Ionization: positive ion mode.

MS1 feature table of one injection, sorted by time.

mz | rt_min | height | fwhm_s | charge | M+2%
773.758 | 17.67 | 2.6e1 | 4 | - | -
565.507 | 17.67 | 2.4e1 | 7 | - | -
661.615 | 17.67 | 1.7e1 | 2 | - | -
938.698 | 17.67 | 4.7e1 | 9 | - | -
674.609 | 17.67 | 2.7e1 | 6 | - | -
1346.581 | 17.67 | 2.6e1 | 7 | - | -
541.526 | 17.67 | 2.2e1 | 5 | - | -
823.478 | 17.67 | 1.8e1 | 6 | - | -
1013.736 | 17.68 | 4.2e1 | 7 | - | -
1142.657 | 17.68 | 3.6e1 | 7 | - | -
1217.677 | 17.68 | 3.5e1 | 4 | - | -
560.495 | 17.68 | 2.2e1 | 5 | - | -
539.518 | 17.68 | 1.6e1 | 4 | - | -
945.771 | 17.69 | 4.5e1 | 7 | - | -
1285.666 | 17.69 | 3.2e1 | 7 | - | -
1222.652 | 17.69 | 3.0e1 | 5 | - | -
1210.615 | 17.69 | 2.9e1 | 4 | - | -
1113.636 | 17.69 | 2.2e1 | 9 | - | -
1518.572 | 17.69 | 2.2e1 | 4 | - | -
1076.701 | 17.69 | 2.1e1 | 4 | - | -
772.814 | 17.69 | 1.3e1 | 3 | - | -
1006.676 | 17.70 | 4.8e1 | 6 | - | -
666.756 | 17.70 | 4.4e1 | 3 | - | -
609.418 | 17.70 | 3.6e1 | 3 | - | -
579.539 | 17.70 | 2.8e1 | 7 | - | -
611.589 | 17.70 | 2.8e1 | 4 | - | -
652.612 | 17.70 | 2.4e1 | 7 | - | -
854.747 | 17.70 | 2.4e1 | 5 | - | -
539.508 | 17.70 | 2.2e1 | 5 | - | -
553.510 | 17.70 | 2.2e1 | 5 | - | -
877.785 | 17.71 | 4.7e1 | 6 | - | -
1550.514 | 17.71 | 2.0e1 | 8 | - | -
538.498 | 17.72 | 4.1e1 | 7 | - | -
522.470 | 17.72 | 2.8e1 | 6 | - | -
304.963 | 17.72 | 2.5e1 | 5 | - | -
294.932 | 17.72 | 2.2e1 | 8 | - | -
550.504 | 17.72 | 4.8e1 | 11 | - | -
646.590 | 17.72 | 4.8e1 | 10 | - | -
802.733 | 17.72 | 4.2e1 | 3 | - | -
215.127 | 17.72 | 2.4e1 | 6 | - | -
841.753 | 17.72 | 2.0e1 | 4 | - | -
722.346 | 17.72 | 1.8e1 | 5 | - | -
490.417 | 17.72 | 1.4e1 | 3 | - | -
504.421 | 17.72 | 1.3e1 | 7 | - | -
421.322 | 17.72 | 1.2e1 | 5 | - | -
576.519 | 17.73 | 4.5e1 | 7 | - | -
662.617 | 17.73 | 3.8e1 | 9 | - | -
638.625 | 17.73 | 3.8e1 | 7 | - | -
588.512 | 17.73 | 3.5e1 | 2 | - | -
530.816 | 17.73 | 2.3e1 | 6 | - | -
651.634 | 17.73 | 2.2e1 | 4 | - | -
638.608 | 17.74 | 4.6e1 | 4 | - | -
526.501 | 17.74 | 4.0e1 | 6 | - | -
644.557 | 17.74 | 3.8e1 | 7 | - | -
595.550 | 17.74 | 3.5e1 | 11 | - | -
642.556 | 17.74 | 2.7e1 | 12 | - | -
704.635 | 17.74 | 2.7e1 | 7 | - | -
720.691 | 17.74 | 1.7e1 | 5 | - | -
630.554 | 17.75 | 4.6e1 | 6 | - | -
676.626 | 17.75 | 3.6e1 | 4 | - | -
596.579 | 17.76 | 4.7e1 | 8 | - | -
664.630 | 17.76 | 3.7e1 | 7 | - | -
524.492 | 17.77 | 3.9e1 | 7 | - | -
548.486 | 17.77 | 3.7e1 | 7 | - | -
567.542 | 17.77 | 2.5e1 | 7 | - | -
574.493 | 17.78 | 3.0e1 | 3 | - | -
672.594 | 17.78 | 2.8e1 | 3 | - | -
413.251 | 17.78 | 3.8e1 | 4 | - | -
1221.659 | 17.78 | 2.2e1 | 4 | - | -
609.578 | 17.79 | 3.3e1 | 5 | - | -
650.615 | 17.80 | 4.5e1 | 12 | - | -
688.624 | 17.81 | 3.9e1 | 7 | - | -
130.013 | 17.85 | 3.0e1 | 8 | - | -
520.699 | 17.85 | 2.9e1 | 4 | - | -
121.974 | 17.85 | 1.4e1 | 5 | - | -
158.009 | 17.86 | 4.7e1 | 4 | - | -
287.878 | 17.87 | 3.6e1 | 3 | - | -
212.881 | 17.87 | 2.4e1 | 4 | - | -
139.474 | 17.87 | 1.9e1 | 3 | - | -
244.876 | 17.87 | 1.5e1 | 5 | - | -
396.726 | 17.88 | 4.5e1 | 3 | - | -
397.730 | 17.88 | 3.5e1 | 2 | - | -
425.753 | 17.88 | 3.2e1 | 6 | - | -
139.930 | 17.88 | 2.0e1 | 4 | - | -
212.886 | 17.88 | 1.6e1 | 5 | - | -
508.682 | 17.88 | 1.6e1 | 5 | - | -
373.790 | 17.88 | 1.2e1 | 4 | - | -
370.819 | 17.89 | 4.7e1 | 3 | - | -
272.881 | 17.89 | 3.9e1 | 3 | - | -
608.617 | 17.89 | 1.3e1 | 4 | - | -
100.018 | 17.89 | 1.0e1 | 5 | - | -
158.002 | 17.90 | 3.7e1 | 3 | - | -
199.983 | 17.90 | 3.1e1 | 6 | - | -
111.528 | 17.90 | 2.1e1 | 3 | - | -
224.987 | 17.91 | 1.3e1 | 4 | - | -
246.936 | 17.93 | 1.3e1 | 4 | - | -
299.890 | 17.94 | 4.4e1 | 5 | - | -
138.997 | 17.94 | 2.9e1 | 6 | - | -
262.861 | 17.94 | 2.6e1 | 4 | - | -
109.026 | 17.94 | 2.1e1 | 14 | - | -
